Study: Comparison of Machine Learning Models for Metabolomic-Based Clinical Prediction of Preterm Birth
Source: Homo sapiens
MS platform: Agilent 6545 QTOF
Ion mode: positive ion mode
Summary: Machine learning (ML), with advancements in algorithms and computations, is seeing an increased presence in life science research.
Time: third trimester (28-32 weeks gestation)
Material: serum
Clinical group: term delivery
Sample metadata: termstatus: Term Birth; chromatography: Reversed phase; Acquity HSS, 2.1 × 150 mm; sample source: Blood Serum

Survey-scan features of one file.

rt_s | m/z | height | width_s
281 | 615.849 | 3.9e2 | 11
281 | 101.001 | 3.3e2 | 5
281 | 205.045 | 2.8e2 | 2
281 | 469.276 | 2.6e2 | 4
281 | 694.892 | 3.9e2 | 13
281 | 428.243 | 3.5e2 | 2
281 | 286.237 | 7.3e2 | 3
281 | 670.882 | 4.7e2 | 12
281 | 225.110 | 4.6e2 | 15
282 | 283.151 | 7.8e2 | 7
282 | 678.394 | 3.6e2 | 12
282 | 943.989 | 3.1e2 | 7
282 | 622.356 | 3.0e2 | 9
282 | 261.156 | 7.3e2 | 3
282 | 163.550 | 6.2e2 | 3
282 | 720.413 | 6.1e2 | 10
282 | 69.495 | 3.9e2 | 7
282 | 267.120 | 6.5e2 | 5
282 | 728.413 | 5.3e2 | 14
282 | 217.143 | 5.2e2 | 3
282 | 189.050 | 4.2e2 | 1
282 | 750.426 | 3.8e2 | 9
282 | 143.117 | 2.9e2 | 2
283 | 525.301 | 3.9e2 | 15
283 | 115.960 | 3.7e2 | 37
283 | 229.107 | 9.5e2 | 4
283 | 386.203 | 8.4e2 | 3
283 | 625.373 | 4.9e2 | 12
283 | 789.460 | 2.8e2 | 2
283 | 209.114 | 2.5e2 | 3
283 | 735.437 | 1.1e3 | 14
283 | 774.942 | 7.6e2 | 11
283 | 564.357 | 6.1e2 | 3
283 | 207.099 | 3.6e2 | 5
283 | 805.961 | 3.5e2 | 8
284 | 120.081 | 1.0e3 | 3
284 | 587.335 | 7.2e2 | 12
284 | 238.180 | 5.6e2 | 3
284 | 784.448 | 4.0e2 | 11
284 | 335.135 | 3.5e2 | 2
284 | 776.447 | 3.1e2 | 3
284 | 193.997 | 3.8e2 | 8
284 | 414.235 | 3.5e2 | 16
284 | 86.517 | 2.7e2 | 10
284 | 483.776 | 6.6e2 | 17
284 | 726.917 | 4.2e2 | 6
284 | 428.242 | 4.2e2 | 5
284 | 806.460 | 4.0e2 | 6
284 | 782.451 | 3.8e2 | 13
285 | 775.444 | 7.7e2 | 13
285 | 783.947 | 5.4e2 | 12
285 | 452.736 | 4.3e2 | 4
285 | 106.004 | 3.5e2 | 11
285 | 671.882 | 2.7e2 | 4
285 | 677.397 | 5.9e2 | 11
285 | 839.983 | 3.9e2 | 10
285 | 279.096 | 3.3e2 | 2
285 | 736.439 | 4.2e2 | 20
285 | 539.812 | 2.6e2 | 3
286 | 775.945 | 5.4e2 | 10
286 | 168.138 | 5.2e2 | 4
286 | 592.344 | 3.3e2 | 3
286 | 253.140 | 3.3e2 | 3
286 | 87.925 | 2.6e2 | 2
286 | 830.978 | 5.9e2 | 12
286 | 671.383 | 3.7e2 | 13
287 | 642.869 | 6.5e2 | 13
287 | 587.836 | 4.9e2 | 13
287 | 283.114 | 4.9e2 | 21
287 | 218.115 | 4.2e2 | 2
287 | 329.156 | 4.2e2 | 10
287 | 391.192 | 3.2e2 | 4
287 | 653.334 | 6.7e2 | 3
287 | 126.091 | 5.0e2 | 2
287 | 239.088 | 4.7e2 | 3
287 | 405.759 | 4.1e2 | 4
287 | 209.114 | 3.5e2 | 12
287 | 699.407 | 2.5e2 | 4
287 | 338.161 | 8.5e2 | 3
287 | 895.516 | 4.1e2 | 8
288 | 726.415 | 4.3e2 | 13
288 | 733.423 | 2.9e2 | 4
288 | 131.001 | 2.8e2 | 2
288 | 782.947 | 3.1e2 | 2
288 | 261.156 | 2.9e2 | 3
288 | 830.476 | 7.0e2 | 14
288 | 781.949 | 3.6e2 | 12
288 | 840.486 | 2.7e2 | 2
289 | 165.089 | 7.4e2 | 3
289 | 211.144 | 4.2e2 | 3
289 | 837.483 | 3.5e2 | 10
289 | 139.075 | 8.1e2 | 4
289 | 209.079 | 3.3e2 | 3
289 | 272.185 | 9.5e2 | 3
289 | 698.403 | 5.7e2 | 13
289 | 942.046 | 5.4e2 | 11
289 | 887.013 | 3.8e2 | 11
289 | 580.344 | 3.0e2 | 2
289 | 726.918 | 2.9e2 | 2
289 | 751.432 | 2.6e2 | 3
290 | 594.844 | 1.0e3 | 15
290 | 475.324 | 7.1e2 | 3
290 | 90.976 | 4.4e2 | 16
290 | 839.481 | 4.4e2 | 14
290 | 215.126 | 4.1e2 | 3
290 | 100.112 | 3.2e2 | 8
290 | 191.068 | 4.1e2 | 3
290 | 788.464 | 3.9e2 | 20
290 | 608.381 | 3.0e2 | 1
290 | 122.097 | 2.5e2 | 4
290 | 421.239 | 8.7e2 | 5
290 | 886.010 | 5.7e2 | 13
290 | 837.986 | 3.6e2 | 7
290 | 917.527 | 3.0e2 | 4
290 | 180.045 | 2.6e2 | 2
291 | 527.818 | 3.2e2 | 6
291 | 461.293 | 3.1e2 | 11
291 | 130.966 | 3.0e2 | 2
291 | 895.016 | 4.2e2 | 10
291 | 941.544 | 4.2e2 | 14
291 | 207.099 | 4.0e2 | 3
291 | 539.812 | 3.9e2 | 10
291 | 317.156 | 3.2e2 | 7
291 | 87.924 | 2.9e2 | 4
291 | 753.936 | 4.6e2 | 12
292 | 950.548 | 3.4e2 | 9
292 | 957.569 | 5.4e2 | 16
292 | 545.816 | 3.4e2 | 6
292 | 201.112 | 3.4e2 | 3
292 | 483.275 | 1.1e3 | 17
292 | 229.104 | 8.2e2 | 7
292 | 352.164 | 4.1e2 | 2
292 | 69.495 | 3.4e2 | 3
293 | 225.073 | 7.5e2 | 5
293 | 789.461 | 3.4e2 | 10
293 | 754.438 | 5.0e2 | 10
293 | 98.983 | 3.1e2 | 2
293 | 539.311 | 9.5e2 | 15
293 | 225.110 | 7.7e2 | 9
293 | 181.084 | 5.6e2 | 7
293 | 162.089 | 5.0e2 | 3
293 | 372.225 | 4.4e2 | 3
293 | 650.879 | 4.0e2 | 14
293 | 697.360 | 4.0e2 | 2
293 | 893.517 | 3.0e2 | 10
294 | 140.106 | 4.5e2 | 3
294 | 997.578 | 4.4e2 | 11
294 | 958.572 | 3.3e2 | 6
294 | 134.118 | 3.2e2 | 5
294 | 810.474 | 2.8e2 | 3
294 | 846.503 | 7.5e2 | 19
294 | 601.350 | 4.1e2 | 13
294 | 899.530 | 3.3e2 | 8
294 | 865.004 | 3.6e2 | 9
295 | 239.125 | 6.8e2 | 4
295 | 100.076 | 3.3e2 | 6
295 | 233.079 | 1.1e3 | 3
295 | 101.001 | 3.0e2 | 3
295 | 221.078 | 7.8e2 | 4
295 | 706.414 | 5.6e2 | 15
295 | 516.826 | 3.2e2 | 6
295 | 131.001 | 2.7e2 | 2
296 | 703.414 | 4.2e2 | 3
296 | 920.536 | 3.1e2 | 12
296 | 809.470 | 4.0e2 | 12
296 | 329.186 | 3.6e2 | 2
296 | 997.078 | 2.8e2 | 9
296 | 657.370 | 6.9e2 | 3
296 | 337.700 | 3.5e2 | 3
296 | 900.527 | 2.9e2 | 4
297 | 650.379 | 1.0e3 | 15
297 | 329.156 | 5.8e2 | 6
297 | 865.506 | 3.9e2 | 11
297 | 595.345 | 3.7e2 | 15
297 | 572.360 | 3.2e2 | 2
298 | 288.033 | 7.8e2 | 3
298 | 490.321 | 6.0e2 | 3
298 | 109.064 | 3.9e2 | 3
298 | 169.086 | 3.9e2 | 3
298 | 921.040 | 3.4e2 | 4
298 | 949.551 | 2.4e2 | 2
298 | 265.104 | 4.1e2 | 5
298 | 705.912 | 9.9e2 | 16
298 | 140.094 | 3.6e2 | 2
298 | 67.996 | 3.2e2 | 9
299 | 465.266 | 5.2e2 | 5
299 | 958.570 | 3.0e2 | 4
299 | 88.509 | 5.6e2 | 107
299 | 91.006 | 3.8e2 | 9
299 | 976.572 | 3.2e2 | 7
299 | 760.945 | 1.1e3 | 14
299 | 165.089 | 8.8e2 | 3
299 | 341.156 | 2.6e2 | 5
300 | 271.115 | 8.4e2 | 8
300 | 211.130 | 4.3e2 | 1
300 | 656.883 | 4.1e2 | 10
300 | 103.955 | 2.7e2 | 2
300 | 221.115 | 8.4e2 | 10
300 | 207.099 | 5.9e2 | 5
300 | 761.947 | 5.7e2 | 15
